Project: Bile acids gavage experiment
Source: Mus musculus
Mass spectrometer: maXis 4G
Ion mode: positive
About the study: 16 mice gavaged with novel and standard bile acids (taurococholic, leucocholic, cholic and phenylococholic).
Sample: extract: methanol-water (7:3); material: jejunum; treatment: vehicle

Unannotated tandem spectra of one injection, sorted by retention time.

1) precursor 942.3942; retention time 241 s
Mz:229.1520, height:148
Mz:369.1248, height:196
Mz:370.1315, height:97
Mz:388.0973, height:197
Mz:473.1985, height:169
Mz:501.1859, height:406
Mz:502.1826, height:234
Mz:556.3658, height:96
Mz:557.1910, height:98
Mz:572.2173, height:499
Mz:643.2545, height:552
Mz:644.2607, height:162
Mz:756.3399, height:398
Mz:855.4186, height:222
Mz:856.4038, height:142
Mz:939.3768, height:106
Mz:939.4247, height:161
Mz:939.5616, height:103
Mz:940.3917, height:96
Mz:940.4634, height:193
Mz:940.5319, height:145
Mz:942.3943, height:1000

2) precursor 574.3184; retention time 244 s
Mz:110.0722, height:162
Mz:129.1011, height:145
Mz:159.0885, height:144
Mz:187.1429, height:146
Mz:197.1252, height:145
Mz:201.0943, height:145
Mz:201.1218, height:170
Mz:213.1578, height:298
Mz:214.1141, height:216
Mz:215.1387, height:640
Mz:217.1351, height:152
Mz:219.1324, height:226
Mz:226.1142, height:169
Mz:228.1342, height:339
Mz:229.1533, height:359
Mz:243.1170, height:669
Mz:244.1281, height:275
Mz:245.1334, height:223
Mz:263.1389, height:474
Mz:341.2215, height:142
Mz:356.1983, height:1000
Mz:357.2017, height:359

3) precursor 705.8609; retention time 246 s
Mz:185.1322, height:115
Mz:201.1275, height:124
Mz:213.1569, height:132
Mz:215.1364, height:183
Mz:229.1496, height:227
Mz:242.1506, height:112
Mz:261.1535, height:114
Mz:263.1350, height:118
Mz:272.1649, height:163
Mz:279.1314, height:185
Mz:284.1374, height:362
Mz:302.1546, height:116
Mz:331.0807, height:249
Mz:378.2016, height:148
Mz:425.3070, height:218
Mz:430.2062, height:1000
Mz:431.2106, height:456
Mz:527.1517, height:247
Mz:588.3792, height:115
Mz:702.4076, height:183
Mz:703.1768, height:131
Mz:703.3132, height:212

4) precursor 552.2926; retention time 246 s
Mz:86.0986, height:254
Mz:110.0714, height:171
Mz:120.0830, height:154
Mz:129.1004, height:151
Mz:130.0612, height:147
Mz:136.0717, height:157
Mz:148.0026, height:178
Mz:159.0928, height:1000
Mz:160.0925, height:161
Mz:166.0599, height:154
Mz:185.1613, height:144
Mz:187.0879, height:151
Mz:201.1206, height:168
Mz:211.1436, height:141
Mz:237.1340, height:365
Mz:245.0913, height:468
Mz:262.1171, height:274
Mz:294.1413, height:141
Mz:350.2275, height:122
Mz:478.2527, height:137
Mz:496.2676, height:157
Mz:536.2643, height:174

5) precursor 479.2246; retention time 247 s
Mz:97.0642, height:63
Mz:116.0715, height:47
Mz:120.0818, height:60
Mz:126.0219, height:143
Mz:128.0197, height:45
Mz:141.0180, height:154
Mz:143.1175, height:65
Mz:155.0781, height:72
Mz:159.0913, height:47
Mz:173.1274, height:65
Mz:185.1625, height:45
Mz:186.1244, height:51
Mz:199.1434, height:44
Mz:245.1493, height:49
Mz:263.1381, height:69
Mz:285.1815, height:112
Mz:303.1944, height:1000
Mz:304.1967, height:185
Mz:337.2503, height:149
Mz:355.2630, height:49
Mz:462.2639, height:113
Mz:463.2719, height:44

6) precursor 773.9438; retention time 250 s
Mz:462.2647, height:250
Mz:463.2704, height:70
Mz:480.2754, height:1000
Mz:481.2781, height:282
Mz:482.2781, height:82
Mz:498.2855, height:162
Mz:499.2892, height:51
Mz:516.2957, height:187
Mz:517.3004, height:57

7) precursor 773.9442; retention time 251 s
Mz:462.2651, height:260
Mz:463.2690, height:70
Mz:480.2755, height:1000
Mz:481.2788, height:291
Mz:482.2767, height:89
Mz:498.2869, height:142
Mz:499.2903, height:44
Mz:516.2964, height:176
Mz:517.3011, height:43

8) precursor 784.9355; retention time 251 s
Mz:462.2654, height:217
Mz:463.2692, height:57
Mz:480.2773, height:1000
Mz:481.2790, height:332
Mz:482.2786, height:108
Mz:498.2859, height:176
Mz:499.2842, height:58
Mz:516.2968, height:295
Mz:517.3047, height:102
Mz:533.3221, height:45
Mz:538.2786, height:357
Mz:539.2859, height:143

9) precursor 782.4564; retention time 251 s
Mz:462.2671, height:190
Mz:463.2675, height:52
Mz:480.2762, height:1000
Mz:481.2775, height:309
Mz:482.2761, height:88
Mz:498.2867, height:208
Mz:499.2901, height:47
Mz:516.2963, height:425
Mz:517.3016, height:130
Mz:533.3214, height:55
Mz:538.2797, height:270
Mz:539.2846, height:73

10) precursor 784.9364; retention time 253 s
Mz:462.2657, height:149
Mz:463.2621, height:42
Mz:480.2750, height:1000
Mz:481.2800, height:342
Mz:482.2778, height:105
Mz:498.2856, height:199
Mz:499.2872, height:55
Mz:516.2959, height:226
Mz:517.3029, height:46
Mz:533.3220, height:51
Mz:538.2773, height:285
Mz:539.2832, height:86

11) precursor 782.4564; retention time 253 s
Mz:462.2662, height:133
Mz:463.2690, height:49
Mz:480.2765, height:1000
Mz:481.2797, height:234
Mz:482.2807, height:88
Mz:498.2856, height:223
Mz:499.2936, height:74
Mz:516.2975, height:226
Mz:517.3026, height:66
Mz:533.3243, height:54
Mz:538.2810, height:193
Mz:539.2845, height:56

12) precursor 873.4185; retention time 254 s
Mz:86.0966, height:68
Mz:126.0202, height:65
Mz:166.0839, height:54
Mz:185.1263, height:72
Mz:229.1516, height:64
Mz:231.1695, height:81
Mz:373.2523, height:76
Mz:388.0970, height:320
Mz:389.0992, height:67
Mz:462.2672, height:137
Mz:463.2731, height:58
Mz:473.1819, height:347
Mz:480.2709, height:335
Mz:481.2778, height:114
Mz:498.2880, height:66
Mz:501.1806, height:579
Mz:502.1895, height:96
Mz:572.2177, height:1000
Mz:573.2281, height:182
Mz:643.2544, height:692
Mz:644.2495, height:188
Mz:756.3306, height:200
